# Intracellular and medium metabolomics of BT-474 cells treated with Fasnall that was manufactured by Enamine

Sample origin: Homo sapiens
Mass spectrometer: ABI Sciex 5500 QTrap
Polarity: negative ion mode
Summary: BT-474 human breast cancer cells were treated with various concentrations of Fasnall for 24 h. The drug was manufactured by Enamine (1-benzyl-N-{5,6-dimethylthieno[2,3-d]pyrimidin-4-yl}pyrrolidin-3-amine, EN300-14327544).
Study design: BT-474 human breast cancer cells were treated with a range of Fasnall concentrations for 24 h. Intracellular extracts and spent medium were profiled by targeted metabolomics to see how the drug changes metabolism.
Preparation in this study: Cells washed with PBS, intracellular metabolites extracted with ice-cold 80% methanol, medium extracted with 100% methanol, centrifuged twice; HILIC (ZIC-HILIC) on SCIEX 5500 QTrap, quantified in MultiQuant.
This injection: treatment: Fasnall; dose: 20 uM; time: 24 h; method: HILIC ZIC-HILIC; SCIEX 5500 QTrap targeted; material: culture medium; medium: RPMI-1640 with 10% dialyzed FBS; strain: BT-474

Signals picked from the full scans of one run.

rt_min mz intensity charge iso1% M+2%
5.50 88.040 1.6e4 - - -
5.55 78.960 5.1e2 - - -
5.60 78.960 3.7e2 - - -
5.88 78.960 6.1e2 - - -
6.17 78.960 6.1e2 - - -
6.26 99.009 2.8e3 - - -
6.31 88.040 3.3e5 - - -
6.38 78.960 4.1e2 - - -
6.40 102.056 8.6e6 - - -
6.40 128.035 3.1e6 - - -
6.43 79.957 9.6e5 - - -
6.64 88.040 3.7e6 - - -
6.65 115.004 1.0e6 - - -
6.67 88.040 3.6e6 - - -
6.67 71.014 1.4e5 - - -
6.71 87.009 4.4e3 - - -
6.73 71.014 8.9e4 - - -
6.80 78.960 5.9e2 - - -
6.83 115.004 3.5e4 - - -
6.93 73.033 5.0e4 - - -
6.94 99.009 7.2e3 - - -
7.18 79.957 1.4e3 - - -
7.24 74.007 1.2e6 - - -
7.26 120.012 3.7e6 - - -
7.47 79.957 1.8e3 - - -
7.49 115.004 3.9e5 - - -
7.49 71.014 1.4e5 - - -
7.55 78.960 9.6e2 - - -
7.66 78.960 7.7e2 - - -
7.88 78.960 1.1e3 - - -
8.04 78.960 1.2e3 - - -
8.29 111.009 3.7e4 - - -
8.31 173.009 4.1e3 - - -
8.43 71.014 5.5e4 - - -
8.74 111.009 6.4e4 - - -
8.76 173.009 5.7e3 - - -
8.79 78.960 1.2e3 - - -
9.10 78.960 8.6e2 - - -
9.45 78.960 5.8e2 - - -
12.91 131.083 4.3e6 - - -
12.91 156.078 2.9e5 - - -
15.42 156.078 4.1e2 - - -
